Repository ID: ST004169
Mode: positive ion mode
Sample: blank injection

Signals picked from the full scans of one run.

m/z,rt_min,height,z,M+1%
103.131,15.25,1.4e4,-,-
140.011,15.25,9.2e3,-,-
199.133,15.25,8.4e3,-,-
86.072,15.25,7.7e3,-,-
185.013,15.28,1.2e4,-,-
537.164,15.28,1.1e4,-,-
139.095,15.28,1.0e4,-,-
170.997,15.28,9.5e3,-,-
127.062,15.31,9.6e4,-,-
161.050,15.31,9.6e3,-,-
268.893,15.31,8.9e3,-,-
147.055,15.31,8.8e3,-,-
250.024,15.31,7.2e3,-,-
130.065,15.35,2.4e4,-,-
421.173,15.35,1.3e4,-,-
232.154,15.35,1.0e4,-,-
215.102,15.35,8.8e3,-,-
198.124,15.35,7.1e3,-,-
194.118,15.38,4.6e4,-,-
142.097,15.38,1.3e4,-,-
161.999,15.38,1.1e4,-,-
202.963,15.38,1.0e4,-,-
167.101,15.38,9.9e3,-,-
148.076,15.38,8.8e3,-,-
197.153,15.38,8.3e3,-,-
75.100,15.41,4.8e4,-,-
111.117,15.41,8.9e3,-,-
70.066,15.41,8.0e3,-,-
117.070,15.41,7.8e3,-,-
98.097,15.41,7.3e3,-,-
149.117,15.45,1.4e4,-,-
140.070,15.48,1.3e4,-,-
124.041,15.51,2.4e4,-,-
220.142,15.51,1.0e4,-,-
203.976,15.51,1.0e4,-,-
179.118,15.51,9.8e3,-,-
304.248,15.51,9.8e3,-,-
182.139,15.51,7.8e3,-,-
271.943,15.55,1.3e4,-,-
197.128,15.55,9.9e3,-,-
111.017,15.55,9.9e3,-,-
236.073,15.55,9.7e3,-,-
286.237,15.55,8.2e3,-,-
150.051,15.55,7.4e3,-,-
127.062,15.58,9.1e4,-,-
118.090,15.58,2.5e4,-,-
250.987,15.58,2.4e4,-,-
89.108,15.58,1.9e4,-,-
270.908,15.58,1.5e4,-,-
140.071,15.58,1.3e4,-,-
103.051,15.58,1.1e4,-,-
130.081,15.58,9.0e3,-,-
258.206,15.58,7.9e3,-,-
144.927,15.62,1.0e5,-,-
135.076,15.62,9.6e4,-,-
212.105,15.62,2.0e4,-,-
151.123,15.62,1.4e4,-,-
296.052,15.62,1.3e4,-,-
149.128,15.62,1.2e4,-,-
206.102,15.62,1.1e4,-,-
119.061,15.62,9.0e3,-,-
117.066,15.65,1.3e5,-,-
221.126,15.65,2.4e4,-,-
250.891,15.65,1.8e4,-,-
106.046,15.65,1.3e4,-,-
120.081,15.65,1.3e4,-,-
210.100,15.65,1.0e4,-,-
218.949,15.65,1.0e4,-,-
611.184,15.65,9.4e3,-,-
159.121,15.65,9.2e3,-,-
168.946,15.69,9.0e4,-,-
239.089,15.69,3.7e4,-,-
106.972,15.69,3.0e4,-,-
118.082,15.69,2.7e4,-,-
226.936,15.69,2.3e4,-,-
292.908,15.69,1.6e4,-,-
85.040,15.69,7.6e3,-,-
274.910,15.72,3.6e4,-,-
290.884,15.72,1.2e4,-,-
180.964,15.72,1.2e4,-,-
168.113,15.72,9.3e3,-,-
186.944,15.75,3.1e4,-,-
194.115,15.75,2.7e4,-,-
208.939,15.75,2.1e4,-,-
340.882,15.75,1.4e4,-,-
274.936,15.75,1.4e4,-,-
147.998,15.75,1.3e4,-,-
146.925,15.75,1.1e4,-,-
177.055,15.75,1.0e4,-,-
139.112,15.75,9.8e3,-,-
272.185,15.75,7.5e3,-,-
234.918,15.78,6.0e4,-,-
296.918,15.78,2.0e4,-,-
268.893,15.78,1.5e4,-,-
318.900,15.78,1.4e4,-,-
198.112,15.78,1.4e4,-,-
157.170,15.78,1.0e4,-,-
151.096,15.81,1.2e5,-,-
362.022,15.81,9.3e3,-,-
105.070,15.81,9.2e3,-,-
132.066,15.81,6.7e3,-,-
202.922,15.85,3.2e4,-,-
230.916,15.85,3.2e4,-,-
184.920,15.85,2.0e4,-,-
139.075,15.85,1.6e4,-,-
227.211,15.85,1.1e4,-,-
127.075,15.85,1.1e4,-,-
405.199,15.88,3.3e4,-,-
118.091,15.88,2.8e4,-,-
164.930,15.88,2.0e4,-,-
166.123,15.88,1.3e4,-,-
83.063,15.88,1.2e4,-,-
199.108,15.88,1.2e4,-,-
125.060,15.88,1.1e4,-,-
98.097,15.88,1.1e4,-,-
81.070,15.88,1.0e4,-,-
130.061,15.88,1.0e4,-,-
144.982,15.92,1.1e5,-,-
139.123,15.92,5.3e4,-,-
124.041,15.92,2.4e4,-,-
185.092,15.92,1.2e4,-,-
110.097,15.92,1.1e4,-,-
132.081,15.92,1.1e4,-,-
155.056,15.92,1.1e4,-,-
212.128,15.92,1.0e4,-,-
179.064,15.92,1.0e4,-,-
227.128,15.92,8.4e3,-,-
197.128,15.92,8.1e3,-,-
118.123,15.95,4.6e4,-,-
173.165,15.95,1.5e4,-,-
118.082,15.99,3.1e4,-,-
134.096,15.99,1.2e4,-,-
419.315,15.99,1.1e4,-,-
156.040,15.99,9.4e3,-,-
232.154,15.99,8.2e3,-,-
198.008,15.99,8.0e3,-,-
173.092,15.99,7.5e3,-,-
159.157,16.02,1.7e4,-,-
95.086,16.02,1.6e4,-,-
126.077,16.02,1.5e4,-,-
119.086,16.02,1.5e4,-,-
112.062,16.02,1.4e4,-,-
296.926,16.02,9.1e3,-,-
684.202,16.02,9.0e3,-,-
229.118,16.02,8.7e3,-,-
121.101,16.05,1.5e4,-,-
249.961,16.05,1.4e4,-,-
169.122,16.05,1.1e4,-,-
280.263,16.05,9.4e3,-,-
214.144,16.09,1.7e4,-,-
186.222,16.09,1.2e4,-,-
170.997,16.09,8.3e3,-,-
120.972,16.12,2.3e4,-,-
141.139,16.12,1.0e4,-,-
100.051,16.12,8.3e3,-,-
127.061,16.15,8.5e4,-,-
118.091,16.15,2.7e4,-,-
85.040,16.15,1.1e4,-,-
149.128,16.15,9.4e3,-,-
153.051,16.18,4.1e4,-,-
181.097,16.18,1.2e4,-,-
127.075,16.18,1.0e4,-,-
190.144,16.18,1.0e4,-,-
199.096,16.18,8.3e3,-,-
174.149,16.18,7.5e3,-,-
154.097,16.18,6.9e3,-,-
111.092,16.22,6.2e4,-,-
125.082,16.22,1.3e4,-,-
144.065,16.22,1.3e4,-,-
220.142,16.22,8.5e3,-,-
219.983,16.22,8.3e3,-,-
99.092,16.25,2.1e4,-,-
219.174,16.25,1.1e4,-,-
161.092,16.25,1.0e4,-,-
227.067,16.25,9.7e3,-,-
159.121,16.25,8.9e3,-,-
203.223,16.28,1.2e4,-,-
98.097,16.28,1.1e4,-,-
127.075,16.28,1.1e4,-,-
150.051,16.28,1.0e4,-,-
155.047,16.32,1.6e4,-,-
118.090,16.35,2.1e4,-,-
78.956,16.35,1.6e4,-,-
290.268,16.35,1.1e4,-,-
87.092,16.35,1.1e4,-,-
111.017,16.35,1.1e4,-,-
119.060,16.35,9.3e3,-,-
133.097,16.35,8.5e3,-,-
91.055,16.39,2.1e4,-,-
118.083,16.39,2.1e4,-,-
88.075,16.39,1.5e4,-,-
101.116,16.39,1.2e4,-,-
179.064,16.39,1.2e4,-,-
161.999,16.39,1.0e4,-,-
124.041,16.42,2.7e4,-,-
127.061,16.46,8.5e4,-,-
115.123,16.46,4.0e4,-,-
256.059,16.46,2.1e4,-,-
202.963,16.46,1.3e4,-,-
611.184,16.46,1.1e4,-,-
197.117,16.46,1.1e4,-,-
194.005,16.46,1.0e4,-,-
130.061,16.46,9.6e3,-,-
140.011,16.46,9.6e3,-,-
171.138,16.46,9.5e3,-,-
170.997,16.49,1.1e4,-,-
421.173,16.49,1.1e4,-,-
139.112,16.49,1.0e4,-,-
132.081,16.49,9.8e3,-,-
174.121,16.49,7.8e3,-,-
123.081,16.53,2.7e4,-,-
119.118,16.53,1.4e4,-,-
199.133,16.53,1.1e4,-,-
147.055,16.53,1.1e4,-,-
161.050,16.53,1.1e4,-,-
98.060,16.53,1.0e4,-,-
261.159,16.53,8.6e3,-,-
271.943,16.53,8.1e3,-,-
213.185,16.53,7.6e3,-,-
160.901,16.53,7.4e3,-,-
243.218,16.53,7.3e3,-,-
123.055,16.56,1.3e5,-,-
196.118,16.56,1.9e4,-,-
119.086,16.56,1.4e4,-,-
253.179,16.56,1.3e4,-,-
221.017,16.56,1.3e4,-,-
222.149,16.56,1.2e4,-,-
269.211,16.56,1.2e4,-,-
612.181,16.60,8.0e3,-,-
125.082,16.63,1.2e4,-,-
157.028,16.63,8.8e3,-,-
196.995,16.67,1.1e4,-,-
258.206,16.67,9.3e3,-,-
89.035,16.70,8.4e4,-,-
150.128,16.70,5.2e4,-,-
123.080,16.70,1.8e4,-,-
266.232,16.70,1.1e4,-,-
87.067,16.70,7.8e3,-,-
164.971,16.73,1.4e4,-,-
168.113,16.73,1.2e4,-,-
296.926,16.73,8.8e3,-,-
142.948,16.77,1.7e4,-,-
232.911,16.77,1.3e4,-,-
111.081,16.77,1.1e4,-,-
374.903,16.77,1.1e4,-,-
365.206,16.77,9.4e3,-,-
141.139,16.77,9.3e3,-,-
200.013,16.77,7.4e3,-,-
117.066,16.80,1.3e5,-,-
100.076,16.80,7.6e4,-,-
203.956,16.80,2.3e4,-,-
297.960,16.80,1.3e4,-,-
203.081,16.80,1.2e4,-,-
115.076,16.80,1.1e4,-,-
96.081,16.80,9.2e3,-,-
110.105,16.80,8.3e3,-,-
176.139,16.84,1.3e4,-,-
246.170,16.84,1.0e4,-,-
149.128,16.84,9.7e3,-,-
164.143,16.84,7.9e3,-,-
100.112,16.90,1.3e5,-,-
212.103,16.90,1.8e4,-,-
257.149,16.90,1.6e4,-,-
155.056,16.90,1.1e4,-,-
179.118,16.90,1.1e4,-,-
114.055,16.90,8.5e3,-,-
128.956,16.90,8.3e3,-,-
212.033,16.94,1.7e4,-,-
127.075,16.94,1.1e4,-,-
227.164,16.94,8.9e3,-,-
135.080,16.94,7.9e3,-,-
123.055,16.97,1.2e5,-,-
91.055,16.97,2.2e4,-,-
165.990,16.97,8.4e3,-,-
123.081,17.01,3.6e4,-,-
121.101,17.01,1.3e4,-,-
286.237,17.01,1.2e4,-,-
208.154,17.01,1.1e4,-,-
147.055,17.01,1.1e4,-,-
227.211,17.01,9.8e3,-,-
185.013,17.01,9.5e3,-,-
135.117,17.01,8.8e3,-,-
244.154,17.04,1.2e4,-,-
140.011,17.04,9.7e3,-,-
143.011,17.08,1.3e4,-,-
269.211,17.08,1.1e4,-,-
139.095,17.08,1.1e4,-,-
105.074,17.08,1.0e4,-,-
164.971,17.08,9.5e3,-,-
324.217,17.08,9.3e3,-,-
167.101,17.08,8.3e3,-,-
290.269,17.11,1.2e4,-,-
212.024,17.11,1.1e4,-,-
163.029,17.11,1.0e4,-,-
198.112,17.11,1.0e4,-,-
258.169,17.11,9.9e3,-,-
199.108,17.11,9.4e3,-,-
179.064,17.11,9.3e3,-,-
149.096,17.11,9.0e3,-,-
119.093,17.11,7.4e3,-,-
154.049,17.11,7.3e3,-,-
196.170,17.11,7.0e3,-,-
253.179,17.15,1.2e4,-,-
120.066,17.15,1.1e4,-,-
129.139,17.15,8.0e3,-,-
123.055,17.18,1.1e5,-,-
184.133,17.18,2.2e4,-,-
182.118,17.18,1.3e4,-,-
111.117,17.18,1.0e4,-,-
101.116,17.18,1.0e4,-,-
157.170,17.18,9.0e3,-,-
149.128,17.18,7.0e3,-,-
189.160,17.22,1.1e4,-,-
218.949,17.22,9.3e3,-,-
127.062,17.25,7.6e4,-,-
250.051,17.25,6.3e4,-,-
160.133,17.25,1.6e4,-,-
127.075,17.25,1.0e4,-,-
159.121,17.25,1.0e4,-,-
243.218,17.25,1.0e4,-,-
163.087,17.25,9.6e3,-,-
223.109,17.25,8.0e3,-,-
96.045,17.28,2.7e4,-,-
136.950,17.28,1.6e4,-,-
228.123,17.28,1.4e4,-,-
132.081,17.28,1.1e4,-,-
266.232,17.28,1.1e4,-,-
209.154,17.28,1.1e4,-,-
103.051,17.28,1.0e4,-,-
365.206,17.28,9.5e3,-,-
96.081,17.28,9.5e3,-,-
197.128,17.28,9.1e3,-,-
232.154,17.28,8.2e3,-,-
296.045,17.32,2.4e4,-,-
238.180,17.32,1.3e4,-,-
139.112,17.32,1.2e4,-,-
197.154,17.32,8.6e3,-,-
247.096,17.35,1.1e4,-,-
280.162,17.35,9.4e3,-,-
185.154,17.35,8.5e3,-,-
228.159,17.35,8.2e3,-,-
190.107,17.35,7.0e3,-,-
158.154,17.39,8.4e4,-,-
144.065,17.39,1.2e4,-,-
155.056,17.39,9.8e3,-,-
185.165,17.39,9.4e3,-,-
227.164,17.39,8.3e3,-,-
119.084,17.42,1.9e4,-,-
122.081,17.46,1.2e5,-,-
257.152,17.46,1.8e4,-,-
210.100,17.46,1.4e4,-,-
105.070,17.46,1.2e4,-,-
126.078,17.46,1.1e4,-,-
324.216,17.46,1.1e4,-,-
123.081,17.50,3.5e4,-,-
212.105,17.50,2.1e4,-,-
344.227,17.50,1.2e4,-,-
151.112,17.50,8.0e3,-,-
143.040,17.56,1.3e5,-,-
123.055,17.56,1.2e5,-,-
88.051,17.56,1.2e5,-,-
156.040,17.56,1.6e4,-,-
70.066,17.56,1.4e4,-,-
297.960,17.56,1.2e4,-,-
145.019,17.56,1.1e4,-,-
152.100,17.56,8.3e3,-,-
128.956,17.56,8.0e3,-,-
222.149,17.56,8.0e3,-,-
206.102,17.60,1.3e4,-,-
119.085,17.60,1.2e4,-,-
190.144,17.60,1.1e4,-,-
118.070,17.60,9.3e3,-,-
154.097,17.60,8.6e3,-,-
125.060,17.60,7.7e3,-,-
168.113,17.63,9.9e3,-,-
104.071,17.70,1.3e5,-,-
198.112,17.70,1.2e4,-,-
161.092,17.70,8.6e3,-,-
100.112,17.74,1.2e5,-,-
127.061,17.74,7.1e4,-,-
118.091,17.74,2.5e4,-,-
212.105,17.74,2.3e4,-,-
203.081,17.74,1.2e4,-,-
199.096,17.74,8.5e3,-,-
421.173,17.74,8.3e3,-,-
251.046,17.74,7.0e3,-,-
117.066,17.77,1.1e5,-,-
208.154,17.77,1.1e4,-,-
181.097,17.77,1.1e4,-,-
98.097,17.77,1.0e4,-,-
222.965,17.77,9.5e3,-,-
88.051,17.81,1.1e5,-,-
89.035,17.81,8.0e4,-,-
176.139,17.81,1.4e4,-,-
103.051,17.81,1.1e4,-,-
113.060,17.81,9.5e3,-,-
274.056,17.81,9.1e3,-,-
215.102,17.81,8.7e3,-,-
257.153,17.84,2.9e4,-,-
116.082,17.84,1.2e4,-,-
